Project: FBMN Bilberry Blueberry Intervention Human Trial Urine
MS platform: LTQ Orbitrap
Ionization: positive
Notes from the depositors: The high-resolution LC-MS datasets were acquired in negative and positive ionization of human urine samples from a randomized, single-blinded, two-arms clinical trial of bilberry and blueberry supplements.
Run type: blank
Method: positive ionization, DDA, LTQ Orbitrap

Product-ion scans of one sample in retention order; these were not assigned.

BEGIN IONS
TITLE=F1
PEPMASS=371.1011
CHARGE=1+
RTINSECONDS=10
129.1323 94
129.1441 77
129.1549 82
129.1731 84
143.0192 136
143.0889 56
156.9633 57
187.1730 58
192.8914 101
192.9147 146
192.9519 108
192.9937 154
193.0219 66
193.0640 110
193.0884 64
193.1064 125
193.1309 65
212.1471 61
262.7622 124
264.7885 52
281.2740 59
318.8487 73
319.0384 83
341.3801 420
343.1998 103
348.9329 103
355.0692 999
359.2998 49
END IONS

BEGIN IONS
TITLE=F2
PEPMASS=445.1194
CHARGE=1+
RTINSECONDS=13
143.0165 129
156.9606 62
192.9312 52
193.0114 112
193.0406 179
193.0914 118
193.1041 126
193.1267 112
193.1427 102
193.1978 90
193.2226 105
239.2239 52
256.1671 59
262.7496 113
304.0525 50
319.0678 102
319.1746 59
319.2476 84
323.9955 55
341.0216 119
341.2491 57
341.3602 451
343.1812 86
348.9165 88
359.0247 94
429.0878 999
END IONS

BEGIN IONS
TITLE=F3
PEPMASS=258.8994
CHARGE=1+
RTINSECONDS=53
76.9121 78
84.8927 49
120.1280 58
122.9242 999
129.0326 49
129.0674 110
129.0789 88
129.0986 72
129.1080 49
129.1416 66
129.1652 88
143.0176 128
170.9790 65
190.9117 685
192.7782 60
192.7940 140
192.8162 86
192.8367 73
192.8807 92
192.8981 87
192.9243 49
192.9345 50
192.9593 90
192.9881 104
193.0435 88
193.0657 79
204.2028 49
253.7967 53
END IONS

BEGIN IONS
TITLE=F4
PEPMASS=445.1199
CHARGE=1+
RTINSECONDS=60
129.0923 95
129.1212 87
129.1361 67
143.0287 122
170.9764 65
192.7925 76
192.8133 110
192.8331 76
192.8557 95
192.8942 131
192.9453 104
192.9762 67
192.9879 101
193.0050 108
193.0856 79
193.1622 70
193.2455 64
262.7676 138
307.6736 75
318.8410 72
318.9539 61
341.0180 90
341.3444 375
343.2029 111
348.9330 85
353.1923 83
359.0259 119
429.0884 999
END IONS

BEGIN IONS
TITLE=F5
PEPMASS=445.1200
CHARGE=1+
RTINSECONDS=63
129.1025 53
129.1185 60
129.1255 91
129.1437 64
129.1683 71
143.0260 86
156.9715 48
168.1646 50
192.8729 103
192.9041 87
192.9299 64
192.9477 100
192.9969 56
193.0159 69
193.0386 84
193.0941 78
193.1173 70
193.1958 44
262.7531 95
318.9410 55
319.1333 53
341.0197 105
341.3440 282
343.1888 86
348.9391 55
353.1825 64
359.0275 87
429.0884 999
END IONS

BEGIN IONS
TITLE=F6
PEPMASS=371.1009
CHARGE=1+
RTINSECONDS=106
129.0090 48
129.0230 46
129.0339 83
129.0528 94
129.0809 50
129.1051 55
129.1167 59
129.1508 47
129.1555 46
143.0212 107
192.7704 65
192.7797 74
192.8226 96
192.8454 61
192.8783 87
192.9100 51
192.9299 57
192.9580 89
193.0079 59
193.1134 49
235.9265 44
262.7575 71
318.8557 51
341.2010 67
341.3161 283
341.3723 55
343.1881 72
355.0695 999
END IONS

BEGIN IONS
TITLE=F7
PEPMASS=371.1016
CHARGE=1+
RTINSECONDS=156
128.9818 46
129.0165 77
129.0242 90
129.0430 66
129.0677 45
129.0863 70
129.1036 60
129.1303 67
129.1430 47
143.0185 84
156.9638 46
168.1660 66
192.7878 51
192.8113 62
192.8299 66
192.8581 52
192.8941 65
192.9182 79
192.9963 66
262.7582 75
318.7154 60
318.9010 46
341.2397 51
341.2870 298
343.1947 94
348.9386 50
353.1615 44
355.0694 999
END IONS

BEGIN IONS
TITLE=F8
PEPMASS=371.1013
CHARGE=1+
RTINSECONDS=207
129.1357 86
129.1551 83
129.1630 55
143.0216 137
156.9649 45
192.8557 62
192.8856 88
192.9228 55
192.9336 77
192.9533 83
192.9710 114
192.9958 54
193.0316 116
193.0575 48
193.0831 82
193.1108 68
193.1872 56
216.1241 46
262.7719 82
318.8334 57
318.9866 44
319.1083 71
341.2004 58
341.3077 336
341.4124 44
343.2078 85
343.3083 48
355.0695 999
END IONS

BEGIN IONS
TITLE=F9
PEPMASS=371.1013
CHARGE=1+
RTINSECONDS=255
129.0743 80
129.0813 93
129.0948 100
129.1164 99
129.1221 96
129.1736 115
143.0313 132
192.8391 78
192.8742 154
192.9226 81
192.9492 87
192.9744 62
192.9920 111
193.0143 63
193.0321 79
193.0527 81
193.0716 67
193.1282 72
262.7519 100
281.9107 51
307.6747 64
319.0506 68
341.3112 300
341.3595 54
341.4241 64
343.1844 123
348.9058 55
355.0695 999
END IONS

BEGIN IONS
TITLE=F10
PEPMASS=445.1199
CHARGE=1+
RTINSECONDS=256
129.0954 68
129.1064 137
129.1302 101
129.1521 52
143.0305 125
192.8387 88
192.8584 124
192.8930 116
192.9401 131
192.9654 129
192.9946 101
193.0111 95
193.0690 95
193.0902 68
193.1102 65
193.1488 72
262.7570 109
297.1010 54
307.6707 79
318.9244 57
341.0181 88
341.2205 54
341.2793 91
341.3286 407
341.3796 70
343.1921 118
366.8741 52
429.0885 999
END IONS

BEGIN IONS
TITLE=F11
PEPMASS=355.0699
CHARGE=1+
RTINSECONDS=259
94.9610 93
129.0926 110
129.1035 145
129.1160 126
129.1369 99
129.1436 125
143.0313 210
168.1587 84
192.8500 119
192.8706 130
192.9061 189
192.9516 198
192.9800 128
193.0047 126
193.0191 149
193.0864 128
193.0909 126
193.1606 91
262.7487 140
266.9989 438
268.9779 190
281.0882 90
285.0098 999
307.6750 92
319.0119 133
341.2880 151
341.3363 574
343.1807 145
END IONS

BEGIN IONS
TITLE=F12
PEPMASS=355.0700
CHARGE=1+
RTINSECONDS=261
122.9566 72
125.1358 65
129.1599 70
143.0196 121
156.9674 71
161.1425 70
192.9884 207
193.0201 65
193.0357 79
193.0498 88
193.0642 136
193.0995 94
193.1379 82
193.1544 97
193.1802 71
193.2050 110
193.2340 91
262.7390 154
266.9983 296
268.9783 192
282.0131 71
285.0094 999
318.9812 96
341.3400 466
343.1710 127
348.9168 107
353.1635 78
353.2528 65
END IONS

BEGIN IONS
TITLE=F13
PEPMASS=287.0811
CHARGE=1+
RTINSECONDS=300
70.9212 53
99.9417 26
123.0679 24
129.1572 51
129.1649 46
141.9188 23
143.0239 69
177.0674 999
192.9121 56
192.9297 61
192.9713 49
192.9910 49
193.0096 41
193.0479 58
193.0887 55
193.1235 47
193.1781 31
193.1990 43
216.0570 23
250.8500 23
262.7571 46
END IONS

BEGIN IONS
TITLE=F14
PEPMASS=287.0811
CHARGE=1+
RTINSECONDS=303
85.9286 26
129.1358 22
129.1539 25
130.8550 28
143.0221 65
152.0228 21
177.0673 999
192.9623 75
192.9787 32
192.9969 26
193.0086 22
193.0336 72
193.0559 25
193.1012 23
193.1220 72
193.1575 24
193.1653 21
193.1985 68
262.7557 67
282.0620 20
END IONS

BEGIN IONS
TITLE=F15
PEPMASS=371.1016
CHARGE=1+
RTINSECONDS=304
129.1414 146
129.1622 96
143.0193 185
156.9637 92
192.8969 165
192.9428 113
192.9637 139
193.0057 105
193.0225 169
193.0490 78
193.0652 135
193.1450 109
193.1688 78
193.2246 108
262.7379 112
282.8908 65
318.9755 83
319.1670 92
339.0776 66
340.9561 71
341.3573 516
343.1722 112
348.9327 89
353.1701 72
355.0698 999
END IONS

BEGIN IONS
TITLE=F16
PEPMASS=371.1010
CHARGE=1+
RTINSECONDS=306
129.1026 82
129.1287 88
129.1465 122
129.1710 130
143.0174 109
143.0397 78
167.8375 74
192.9016 121
192.9197 104
192.9468 122
192.9781 204
193.0066 102
193.0317 108
193.0644 138
193.0791 79
193.1124 79
193.1466 105
193.1568 95
193.2266 74
238.2131 80
262.7486 178
318.9785 81
341.3084 81
341.3586 469
343.1841 165
348.9236 96
353.2065 101
355.0699 999
END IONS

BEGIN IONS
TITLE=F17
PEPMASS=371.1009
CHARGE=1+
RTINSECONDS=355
129.1540 110
143.0177 143
173.0523 170
192.9476 65
192.9710 204
192.9941 107
193.0118 138
193.0227 87
193.0481 177
193.0840 77
193.1211 87
193.1469 133
193.1696 120
193.1980 113
193.2199 108
193.2455 90
262.7395 141
318.9890 76
319.0482 77
319.1494 64
319.2082 69
319.2479 70
341.3481 468
343.1704 133
349.9600 64
353.1649 257
355.0695 999
END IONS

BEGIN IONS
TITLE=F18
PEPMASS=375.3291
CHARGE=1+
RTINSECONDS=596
123.1168 24
140.9696 20
143.0220 41
156.9676 30
168.1601 27
170.9781 24
193.1009 35
193.1193 34
193.1573 30
193.1753 36
193.1979 51
193.2187 49
211.2052 239
262.7552 51
313.2368 999
319.1825 22
319.3566 36
335.4016 22
341.3897 154
343.1888 51
END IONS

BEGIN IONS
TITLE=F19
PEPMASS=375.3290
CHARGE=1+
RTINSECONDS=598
123.1176 27
143.0262 49
168.1576 27
172.2014 21
193.0828 35
193.1045 53
193.1432 38
193.1578 30
193.1877 58
193.2163 46
193.2492 41
211.2050 175
262.7503 48
279.8338 21
284.0830 26
307.6656 30
313.2367 999
319.3305 31
341.3890 160
343.1822 45
348.9503 30
353.1873 31
353.3209 21
373.4223 22
END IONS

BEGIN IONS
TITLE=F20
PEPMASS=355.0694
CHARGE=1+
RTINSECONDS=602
143.0142 125
173.0468 121
193.0164 47
193.0664 53
193.0895 86
193.1099 66
193.1409 88
193.1612 70
193.2008 69
193.2226 98
193.2432 43
243.2231 40
262.7564 93
266.9987 332
268.9787 131
285.0090 999
290.2047 43
313.2923 78
319.1740 51
319.3207 50
319.6603 53
331.3038 175
332.3024 92
341.2716 52
341.3635 306
343.1891 117
348.9434 51
353.1571 172
END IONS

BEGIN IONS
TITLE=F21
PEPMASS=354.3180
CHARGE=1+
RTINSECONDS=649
94.9591 70
143.0277 185
193.0598 111
193.0808 134
193.1177 193
193.1623 152
193.1923 130
193.2331 134
211.0805 81
262.7523 178
270.7264 76
307.6664 90
313.2924 300
319.2015 71
319.2297 94
319.3026 75
331.3020 999
341.3837 515
343.1835 155
348.9246 103
END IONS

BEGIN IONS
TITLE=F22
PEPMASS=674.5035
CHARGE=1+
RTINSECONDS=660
193.0478 32
193.0649 40
193.1022 33
193.1425 47
193.1677 34
193.2056 41
193.2415 32
243.2321 52
262.7609 39
265.1623 29
287.2562 80
309.1921 42
319.2621 47
319.3423 28
341.2747 33
341.3882 107
341.4045 115
343.2018 48
348.9507 29
353.1791 73
353.2250 41
467.1329 107
474.9630 42
480.7158 127
503.3053 99
569.4256 38
657.4769 999
672.6686 106
END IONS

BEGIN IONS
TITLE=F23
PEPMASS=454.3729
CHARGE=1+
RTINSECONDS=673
134.1402 66
143.0244 84
143.0413 84
168.1613 75
191.7775 96
193.0633 106
193.0808 89
193.0995 163
193.1630 150
193.1792 124
193.1953 114
193.2231 121
262.7520 141
279.3112 83
283.7806 72
290.2710 61
298.7204 58
307.6789 72
319.1286 69
319.2999 127
341.3017 75
341.3528 457
343.1852 152
348.9430 71
353.1898 82
374.2058 124
409.7950 67
437.3466 999
END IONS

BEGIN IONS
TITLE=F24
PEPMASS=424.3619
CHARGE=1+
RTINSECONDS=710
129.0676 53
143.0301 161
156.9582 61
168.1613 57
193.0896 117
193.1082 85
193.1253 94
193.1722 138
193.1992 105
193.2373 117
262.7511 86
266.3076 58
278.7695 60
307.6759 71
319.1302 82
319.3373 77
341.3586 86
341.4106 430
343.1859 136
348.9317 86
375.8330 50
407.3358 999
END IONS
